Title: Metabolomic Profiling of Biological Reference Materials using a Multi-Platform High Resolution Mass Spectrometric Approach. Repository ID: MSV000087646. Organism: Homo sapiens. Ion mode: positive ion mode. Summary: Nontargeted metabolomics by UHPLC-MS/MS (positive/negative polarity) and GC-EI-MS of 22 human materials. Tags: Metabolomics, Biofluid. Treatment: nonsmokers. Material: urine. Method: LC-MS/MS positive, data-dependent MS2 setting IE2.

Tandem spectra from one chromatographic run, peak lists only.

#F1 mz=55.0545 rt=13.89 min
53.0025 [173]
53.0389 [356]
55.0545 [999]

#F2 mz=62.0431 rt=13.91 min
61.6095 [27]
62.0369 [687]
62.0432 [999]
62.0483 [164]

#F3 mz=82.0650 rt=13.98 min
53.0025 [157]
54.0422 [177]
80.0575 [999]
82.0652 [279]

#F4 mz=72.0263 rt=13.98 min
55.0545 [761]
56.0496 [51]
56.5928 [26]
57.0575 [204]
63.3597 [26]
66.4958 [30]
72.0263 [999]

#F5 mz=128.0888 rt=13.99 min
59.0313 [60]
61.0105 [32]
62.9898 [123]
75.0259 [59]
77.0416 [945]
79.0209 [47]
81.0001 [129]
82.0651 [22]
87.0624 [30]
93.0365 [342]
95.0521 [27]
96.9951 [52]
100.0576 [20]
105.0729 [999]
121.0677 [32]
123.0832 [34]
128.0890 [91]

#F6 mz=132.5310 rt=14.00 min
79.9961 [48]
86.0963 [53]
88.0042 [89]
88.0214 [23]
89.0018 [769]
97.0095 [121]
98.0071 [999]
100.0144 [28]
101.0113 [31]
105.0704 [26]
107.0124 [124]
110.0253 [62]
115.9639 [24]
117.9592 [193]
118.9673 [54]
119.0307 [37]

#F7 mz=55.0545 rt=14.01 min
50.9075 [29]
51.0066 [29]
53.0026 [197]
53.0389 [359]
55.0545 [999]

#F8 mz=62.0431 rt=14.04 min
55.2850 [23]
62.0432 [999]

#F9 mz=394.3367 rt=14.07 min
56.9928 [39]
74.8868 [38]
83.9029 [38]
136.0521 [100]
184.0735 [249]
240.2659 [45]
249.0601 [42]
377.2616 [999]

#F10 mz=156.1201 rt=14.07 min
59.0315 [23]
72.9370 [185]
73.9375 [97]
77.0417 [108]
87.0618 [30]
90.9475 [143]
91.9480 [76]
92.0797 [37]
93.0366 [58]
105.0729 [999]
108.9581 [35]
113.9636 [245]
114.9659 [242]
115.0936 [24]
115.9635 [25]
121.0675 [29]
123.0841 [31]
128.0891 [22]
131.9743 [206]
132.9767 [177]
133.1042 [393]

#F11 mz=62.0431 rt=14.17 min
62.0369 [653]
62.0432 [999]
62.0486 [304]

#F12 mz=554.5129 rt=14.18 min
57.0704 [46]
60.0446 [733]
71.0855 [65]
72.0443 [59]
74.0598 [81]
81.0330 [54]
81.0699 [56]
83.0856 [98]
84.0444 [129]
95.0854 [147]
97.1011 [62]
102.0549 [191]
109.1008 [60]
114.1288 [58]
136.8558 [55]
140.8513 [53]
167.9392 [55]
184.0728 [90]
242.2473 [133]
262.2522 [102]
280.2631 [741]
282.0164 [58]
298.2736 [988]
316.2842 [277]
358.2956 [59]
497.3222 [61]
536.5021 [197]
554.5170 [999]

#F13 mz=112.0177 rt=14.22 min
59.9304 [25]
70.0652 [41]
71.0604 [32]
88.0042 [61]
89.0018 [756]
95.0601 [22]
97.0093 [80]
98.0071 [999]
107.0125 [126]
110.0255 [61]

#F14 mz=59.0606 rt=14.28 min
52.2405 [40]
54.0846 [48]
59.0606 [999]

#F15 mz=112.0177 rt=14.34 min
79.9965 [35]
88.0042 [62]
89.0018 [762]
97.0093 [49]
98.0071 [999]
107.0123 [111]
110.0252 [63]

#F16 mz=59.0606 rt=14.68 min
56.4783 [32]
59.0606 [999]

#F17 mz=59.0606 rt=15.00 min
59.0494 [202]
59.0605 [999]
59.0687 [183]

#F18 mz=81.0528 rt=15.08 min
53.0389 [16]
54.0342 [340]
79.0501 [10]
79.0543 [41]
81.0527 [999]

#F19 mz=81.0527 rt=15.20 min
53.0023 [9]
53.0388 [28]
54.0341 [163]
79.0541 [35]
81.0527 [999]

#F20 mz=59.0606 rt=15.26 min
51.3459 [35]
59.0606 [999]

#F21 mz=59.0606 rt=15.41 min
51.6956 [43]
53.7081 [39]
59.0606 [999]

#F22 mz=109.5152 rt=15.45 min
72.9371 [34]
77.9986 [47]
86.0062 [35]
87.0039 [999]
90.9477 [31]
96.0092 [215]

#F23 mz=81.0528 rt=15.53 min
54.0341 [253]
62.0260 [8]
72.0447 [8]
79.0540 [31]
81.0527 [999]

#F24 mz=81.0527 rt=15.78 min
53.0389 [18]
54.0341 [463]
65.0251 [10]
79.0541 [30]
81.0527 [999]

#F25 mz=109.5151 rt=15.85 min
68.0494 [24]
69.0448 [33]
72.9370 [24]
77.9986 [46]
86.0062 [42]
87.0039 [999]
90.9477 [34]
96.0091 [226]

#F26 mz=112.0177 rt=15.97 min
59.9304 [30]
88.0041 [74]
89.0018 [822]
97.0094 [80]
98.0071 [999]
107.0124 [137]
110.0254 [63]

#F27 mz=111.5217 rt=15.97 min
57.9350 [35]
59.9305 [20]
78.9985 [30]
88.0042 [858]
89.0018 [683]
97.0095 [999]
98.0071 [818]
106.0148 [112]
107.0124 [88]
109.0275 [60]

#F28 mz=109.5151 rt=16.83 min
72.9372 [21]
77.9985 [31]
86.0062 [49]
87.0039 [999]
90.9475 [22]
96.0092 [242]

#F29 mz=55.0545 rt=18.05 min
53.0025 [179]
53.0389 [392]
55.0545 [999]

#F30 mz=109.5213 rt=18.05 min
72.9370 [29]
77.9984 [39]
86.0062 [37]
87.0039 [999]
90.9475 [22]
96.0092 [275]

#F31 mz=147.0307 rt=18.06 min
64.9273 [121]
97.0075 [39]
105.9536 [39]
122.0191 [42]
123.9642 [797]
124.0148 [999]
128.9505 [74]
142.0254 [160]
147.0309 [49]

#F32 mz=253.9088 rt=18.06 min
52.9103 [32]
65.0285 [35]
90.9765 [999]
148.8305 [35]
220.8847 [67]
225.9149 [84]
230.8909 [113]
230.9152 [49]
248.9018 [135]
248.9276 [78]

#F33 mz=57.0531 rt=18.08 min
53.0026 [7]
57.0531 [999]

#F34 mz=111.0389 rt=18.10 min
57.9349 [23]
87.0039 [164]
88.0041 [666]
96.0089 [41]
97.0094 [999]
106.0147 [160]
109.0275 [36]

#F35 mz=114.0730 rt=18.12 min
72.9371 [999]
90.9476 [357]
91.0572 [22]
108.9581 [47]

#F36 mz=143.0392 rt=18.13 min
55.9346 [66]
56.9425 [64]
57.9428 [54]
59.9304 [36]
60.9306 [29]
60.9580 [33]
72.9370 [126]
73.9376 [61]
78.9969 [31]
79.0177 [152]
83.9296 [22]
88.0231 [220]
90.9476 [91]
91.9479 [54]
97.0075 [196]
97.0284 [32]
102.0128 [43]
113.9637 [76]
114.9659 [133]
118.9673 [152]
119.9677 [192]
120.0234 [999]
125.0231 [22]
128.9504 [45]
131.9740 [40]
132.9765 [102]

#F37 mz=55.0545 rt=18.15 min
51.0233 [17]
53.0025 [191]
53.0389 [362]
55.0545 [999]

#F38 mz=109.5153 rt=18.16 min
72.9369 [26]
77.9985 [59]
86.0063 [36]
87.0039 [999]
90.9475 [27]
96.0091 [151]

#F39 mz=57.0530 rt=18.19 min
53.0024 [9]
57.0531 [999]

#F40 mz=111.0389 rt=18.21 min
57.9350 [29]
78.9986 [36]
83.0492 [21]
87.0040 [210]
88.0041 [918]
96.0091 [41]
97.0094 [999]
106.0147 [131]
109.0277 [49]
